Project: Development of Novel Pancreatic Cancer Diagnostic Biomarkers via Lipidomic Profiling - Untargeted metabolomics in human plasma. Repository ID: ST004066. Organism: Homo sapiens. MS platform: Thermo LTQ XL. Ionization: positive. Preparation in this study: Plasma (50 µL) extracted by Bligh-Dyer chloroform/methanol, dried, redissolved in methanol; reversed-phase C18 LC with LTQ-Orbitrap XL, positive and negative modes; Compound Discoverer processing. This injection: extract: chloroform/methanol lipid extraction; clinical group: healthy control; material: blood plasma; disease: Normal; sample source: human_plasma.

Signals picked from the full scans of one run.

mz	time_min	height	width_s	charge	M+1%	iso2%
288.268	3.85	1.2e6	5	-	-	-
214.252	3.87	1.1e6	8	-	-	-
327.231	3.90	2.0e6	4	-	-	-
344.257	3.90	2.3e6	4	-	-	-
349.213	3.90	1.4e6	3	-	-	-
281.171	3.92	6.0e5	2	-	-	-
135.101	3.94	6.0e5	7	-	-	-
518.319	3.98	1.5e6	8	-	-	-
496.337	3.99	2.6e7	7	1	28	4
230.247	4.06	6.0e6	15	1	14	-
522.353	4.08	9.2e6	4	1	26	-
544.335	4.09	8.4e5	2	-	-	-
318.314	4.10	1.4e6	8	-	-	-
199.168	4.14	7.1e5	11	-	-	-
279.158	4.15	9.7e6	23	1	16	-
325.309	4.15	4.9e6	9	1	22	-
301.140	4.15	4.4e6	20	-	-	-
343.319	4.15	2.9e6	13	-	-	-
316.320	4.15	2.3e6	6	-	-	-
205.085	4.15	1.7e6	23	-	-	-
256.262	4.19	4.5e6	4	1	18	-
365.301	4.20	1.6e6	12	-	-	-
510.354	4.22	8.0e5	2	-	-	-
482.359	4.26	7.8e5	2	-	-	-
282.278	4.28	2.8e6	4	-	-	-
228.231	4.29	4.4e6	4	-	-	-
270.278	4.30	1.1e6	3	-	-	-
341.267	4.34	2.0e6	3	-	-	-
363.249	4.34	1.1e6	3	-	-	-
104.115	4.34	7.7e5	24	-	-	-
283.273	4.38	1.0e6	3	-	-	-
284.294	4.38	8.7e5	3	-	-	-
546.351	4.41	3.4e6	4	1	26	-
524.369	4.44	1.1e7	5	1	28	-
298.309	4.48	6.0e6	4	1	19	-
242.247	4.54	1.6e6	3	-	-	-
270.278	4.55	6.5e6	4	1	18	-
292.260	4.55	8.6e5	2	-	-	-
281.171	4.56	5.5e5	8	-	-	-
413.265	4.64	7.3e6	7	1	26	-
284.293	4.64	4.4e6	3	-	-	-
306.275	4.64	1.2e6	2	-	-	-
424.340	4.64	8.7e5	5	-	-	-
391.283	4.65	2.2e7	6	1	25	-
149.023	4.65	1.6e6	11	-	-	-
473.316	4.69	2.5e6	3	-	-	-
310.309	4.71	3.5e6	3	-	-	-
371.315	4.71	3.3e6	5	-	-	-
393.297	4.72	1.2e6	3	-	-	-
312.325	4.74	3.4e6	4	-	-	-
298.309	4.76	1.8e6	4	-	-	-
256.262	4.78	2.8e7	4	1	18	-
244.263	4.78	9.0e5	21	-	-	-
281.171	4.80	6.0e5	8	-	-	-
336.325	4.83	1.4e6	4	-	-	-
311.305	4.84	1.7e6	4	-	-	-
104.115	4.88	5.7e5	9	-	-	-
326.340	4.94	1.2e7	4	1	23	-
280.262	4.97	6.7e5	2	-	-	-
195.035	4.98	5.3e5	17	-	-	-
282.278	4.98	5.0e5	6	-	-	-
270.278	5.01	2.4e6	4	-	-	-
298.309	5.02	8.7e6	4	1	20	-
320.291	5.02	1.6e6	3	-	-	-
281.171	5.02	5.3e5	8	-	-	-
352.356	5.05	1.2e6	4	-	-	-
312.325	5.05	7.5e5	4	-	-	-
135.101	5.07	4.1e5	2	-	-	-
407.384	5.10	2.4e6	13	1	23	-
360.322	5.14	4.7e6	5	1	22	-
457.340	5.14	2.3e6	6	-	-	-
338.341	5.15	2.2e7	5	1	25	-
435.358	5.15	1.0e7	6	1	26	-
323.234	5.15	8.9e5	4	-	-	-
340.356	5.23	4.2e6	4	1	24	-
366.321	5.25	1.1e6	4	-	-	-
391.283	5.25	8.0e5	11	-	-	-
284.293	5.26	3.4e7	5	1	20	-
149.023	5.26	6.5e5	34	-	-	-
205.085	5.30	1.2e6	36	-	-	-
280.161	5.30	1.1e6	35	-	-	-
298.309	5.32	8.1e5	5	-	-	-
340.320	5.35	5.6e5	5	-	-	-
281.171	5.37	7.8e5	50	-	-	-
400.341	5.37	5.9e5	13	-	-	-
157.083	5.37	4.9e5	22	-	-	-
301.140	5.39	3.5e6	37	1	17	-
104.114	5.43	4.0e5	2	-	-	-
308.293	5.52	7.9e5	3	-	-	-
242.283	5.54	5.9e6	12	1	18	-
429.371	5.59	4.3e5	2	-	-	-
259.281	5.64	6.1e6	32	1	7	-
340.356	5.64	6.2e5	4	-	-	-
536.429	5.66	5.3e5	15	-	-	-
258.278	5.66	3.4e7	33	-	-	-
195.035	5.66	4.1e5	2	-	-	-
366.372	5.67	5.4e5	3	-	-	-
675.541	5.72	1.2e6	5	1	41	-
426.356	5.75	4.8e5	13	-	-	-
701.556	5.83	1.5e6	6	1	40	-
442.352	5.84	2.4e6	5	1	24	-
494.564	5.85	7.9e5	23	-	-	-
157.083	5.90	4.0e5	17	-	-	-
536.430	5.91	4.7e5	9	-	-	-
302.143	5.94	4.6e5	15	-	-	-
149.023	5.94	4.2e5	13	-	-	-
689.557	6.01	5.5e5	4	-	-	-
209.051	6.01	4.2e5	37	-	-	-
195.035	6.01	4.1e5	31	-	-	-
104.114	6.07	2.7e5	14	-	-	-
368.351	6.08	2.7e5	5	-	-	-
780.552	6.12	7.3e5	7	1	51	-
756.551	6.21	2.7e5	3	-	-	-
663.451	6.24	6.8e5	7	1	49	-
703.572	6.27	2.2e6	6	1	42	9
259.189	6.29	2.8e5	3	-	-	-
806.566	6.35	5.0e5	7	1	45	-
379.352	6.41	3.8e6	6	1	22	-
259.200	6.41	3.3e5	7	-	-	-
732.550	6.42	3.3e5	5	-	-	-
782.567	6.48	6.7e5	6	1	48	-
135.101	6.48	1.5e5	11	-	-	-
758.566	6.61	9.9e5	10	1	45	-
135.101	6.71	2.1e5	9	-	-	-
104.114	6.71	2.0e5	8	-	-	-
185.092	6.71	4.8e5	16	-	-	-
157.083	6.71	2.6e5	11	-	-	-
83.046	6.72	6.1e5	30	-	-	-
209.051	6.72	3.4e5	16	-	-	-
143.045	6.72	3.4e5	14	-	-	-
195.035	6.72	2.7e5	14	-	-	-
280.161	6.73	2.3e5	4	-	-	-
808.583	6.75	1.9e5	4	-	-	-
784.582	6.87	1.8e6	6	1	46	-
259.189	6.87	7.1e5	15	-	-	-
452.480	6.87	3.5e5	6	-	-	-
810.598	6.89	4.6e5	3	-	-	-
742.572	6.91	7.4e5	6	1	46	-
369.350	6.91	6.9e5	3	-	-	-
768.587	6.95	1.2e6	4	1	43	-
301.140	6.96	3.4e6	10	1	15	-
281.171	6.96	6.2e5	11	-	-	-
279.158	6.97	3.4e6	10	1	17	-
259.189	6.97	9.4e5	5	-	-	-
205.085	6.97	6.5e5	10	-	-	-
731.604	6.97	4.0e5	5	-	-	-
185.092	6.99	4.2e5	6	-	-	-
272.294	7.00	9.0e5	28	-	-	-
143.045	7.00	2.9e5	4	-	-	-
834.598	7.00	2.3e5	6	-	-	-
760.583	7.12	9.9e5	9	1	47	12
810.598	7.23	4.2e5	7	1	50	-
157.076	7.28	2.7e5	5	-	-	-
83.046	7.29	9.9e5	17	-	-	-
185.092	7.29	7.8e5	10	-	-	-
143.045	7.29	5.1e5	11	-	-	-
259.281	7.29	4.3e5	8	-	-	-
115.014	7.29	2.3e5	8	-	-	-
157.068	7.29	2.0e5	5	-	-	-
786.599	7.42	7.7e5	14	1	44	-
259.281	7.42	3.7e5	2	-	-	-
157.083	7.48	3.1e5	11	-	-	-
259.281	7.51	4.5e5	4	-	-	-
302.143	7.51	3.7e5	6	-	-	-
149.023	7.53	3.7e5	7	-	-	-
195.035	7.57	3.5e5	25	-	-	-
421.400	7.57	3.3e5	5	-	-	-
812.614	7.61	4.9e5	10	1	51	-
143.045	7.62	4.6e5	7	-	-	-
480.512	7.68	1.9e6	13	1	33	-
279.158	7.77	4.8e6	14	-	-	-
149.023	7.77	5.6e5	11	-	-	-
259.189	7.79	1.3e6	17	-	-	-
391.283	7.79	3.9e5	4	-	-	-
280.161	7.80	8.1e5	13	-	-	-
205.085	7.80	9.4e5	12	-	-	-
259.281	7.82	4.9e5	11	-	-	-
143.045	7.84	6.1e5	22	-	-	-
301.140	7.85	5.1e6	13	1	16	-
309.202	7.85	4.3e5	4	-	-	-
759.635	7.93	4.0e5	4	-	-	-
271.318	7.97	9.9e5	11	-	-	-
270.315	8.00	5.3e6	11	-	-	-
788.614	8.01	5.2e5	11	-	-	-
811.666	8.18	3.9e5	7	-	-	-
286.309	8.25	2.1e7	54	1	19	2
205.085	8.29	7.6e5	48	-	-	-
149.023	8.33	4.0e5	13	-	-	-
259.189	8.34	1.1e6	31	-	-	-
280.162	8.34	6.4e5	47	-	-	-
564.461	8.34	3.6e5	7	-	-	-
149.023	8.50	4.0e5	3	-	-	-
508.543	8.72	2.2e6	9	1	36	-
259.254	8.84	4.9e5	2	-	-	-
281.171	8.89	1.4e6	42	-	-	-
209.051	8.89	5.6e5	90	-	-	-
301.140	8.89	7.2e6	41	1	16	-
309.203	8.89	6.0e5	39	-	-	-
463.446	8.98	8.5e6	9	1	27	-
787.667	9.08	5.3e5	9	-	-	-
813.682	9.08	5.8e5	12	-	-	-
814.686	9.11	3.0e5	4	-	-	-
259.189	9.50	1.0e6	31	-	-	-
259.262	9.61	5.1e5	11	-	-	-
122.125	9.69	4.0e5	3	-	-	-
259.200	9.75	9.5e5	4	-	-	-
259.281	9.77	4.9e5	6	-	-	-
259.262	9.89	5.4e5	10	-	-	-
259.190	9.99	9.8e5	16	-	-	-
259.254	10.04	5.0e5	4	-	-	-
536.575	10.07	6.7e5	9	-	-	-
259.189	10.17	1.0e6	11	-	-	-
149.023	10.29	3.9e5	9	-	-	-
258.278	10.34	4.1e6	67	1	18	-
259.203	10.34	9.9e5	5	-	-	-
149.023	10.90	4.1e5	86	-	-	-
280.161	10.94	6.9e5	486	-	-	-
157.083	11.21	9.1e5	248	-	-	-
413.265	11.23	4.0e5	52	-	-	-
122.125	11.54	3.7e5	9	-	-	-
209.051	11.95	5.7e5	504	-	-	-
413.265	12.16	3.5e5	39	-	-	-
149.023	12.30	3.5e5	44	-	-	-
100.998	12.59	2.8e5	13	-	-	-
157.068	12.60	3.2e5	3	-	-	-
157.067	12.75	3.2e5	4	-	-	-
367.335	12.76	7.6e5	15	-	-	-
100.998	13.02	2.8e5	30	-	-	-
157.067	13.05	3.3e5	10	-	-	-
115.014	13.19	3.7e5	126	-	-	-
149.023	13.20	3.3e5	29	-	-	-
533.524	13.29	1.9e6	14	1	33	-
157.083	13.52	8.5e5	17	-	-	-
100.998	13.52	2.9e5	7	-	-	-
413.265	13.52	2.6e5	3	-	-	-
149.023	14.18	5.0e5	224	-	-	-
205.085	14.30	7.8e5	487	-	-	-
115.014	14.69	3.6e5	41	-	-	-
279.158	14.86	4.2e6	488	-	-	-
301.140	15.11	1.0e7	380	1	18	-
309.202	15.11	8.8e5	376	-	-	-
413.265	15.11	5.2e5	118	-	-	-
90.976	15.14	4.0e5	120	-	-	-
157.067	15.60	3.1e5	20	-	-	-
561.556	15.88	3.3e5	11	-	-	-
157.067	16.26	3.6e5	23	-	-	-
100.998	16.27	2.8e5	45	-	-	-
90.976	16.48	3.9e5	57	-	-	-
466.533	16.87	6.1e5	31	-	-	-
157.083	17.25	1.1e6	235	-	-	-
281.171	17.26	2.0e6	100	-	-	-
185.092	17.27	1.8e6	423	-	-	-
143.045	17.27	1.0e6	444	-	-	-
195.035	17.27	6.4e5	18	-	-	-
115.014	17.27	4.8e5	147	-	-	-
413.265	17.27	4.7e5	68	-	-	-
157.078	17.28	9.3e5	4	-	-	-
205.079	17.32	4.6e5	8	-	-	-
259.189	17.48	1.2e6	437	-	-	-
83.046	17.54	4.7e6	13	-	-	-
90.976	17.54	2.6e6	8	-	-	-
226.951	17.54	2.5e6	8	-	-	-
158.963	17.55	2.5e6	8	-	-	-
177.043	17.68	2.3e6	10	-	-	-
147.050	17.68	1.3e6	4	-	-	-
189.097	17.69	3.2e7	8	1	10	14
205.074	17.69	2.7e7	10	1	7	-
145.017	17.69	2.0e7	11	-	-	-
129.039	17.69	7.1e6	8	-	-	-
161.065	17.69	5.7e6	9	-	-	-
191.022	17.69	4.5e6	6	-	-	-
258.997	17.69	2.2e6	3	-	-	-
274.974	17.69	1.5e6	8	-	-	-
121.122	17.86	4.1e7	30	-	-	-
280.162	17.88	4.3e5	3	-	-	-
121.122	17.96	3.8e7	2	-	-	-
280.161	18.04	4.8e5	10	-	-	-
121.122	18.10	4.4e7	13	-	-	-
121.122	18.25	4.4e7	6	-	-	-
316.308	18.26	7.3e5	30	-	-	-
121.122	18.34	4.5e7	5	-	-	-
121.122	18.40	4.5e7	4	-	-	-
121.122	18.45	4.6e7	5	-	-	-
191.022	18.45	5.4e5	58	-	-	-
62.068	18.65	6.4e5	90	-	-	-
121.122	18.70	4.6e7	2	-	-	-
121.122	18.73	4.5e7	2	-	-	-
121.122	18.77	4.9e7	3	-	-	-
121.122	18.88	5.2e7	14	-	-	-
121.122	19.05	4.8e7	3	-	-	-
121.122	19.13	4.7e7	4	-	-	-
121.122	19.24	4.7e7	10	-	-	-
121.122	19.33	4.3e7	3	-	-	-
121.122	19.39	4.7e7	2	-	-	-
121.122	19.48	4.5e7	3	-	-	-
121.122	19.58	4.6e7	9	-	-	-
121.122	19.70	5.4e7	10	-	-	-
62.068	19.70	6.7e5	27	-	-	-
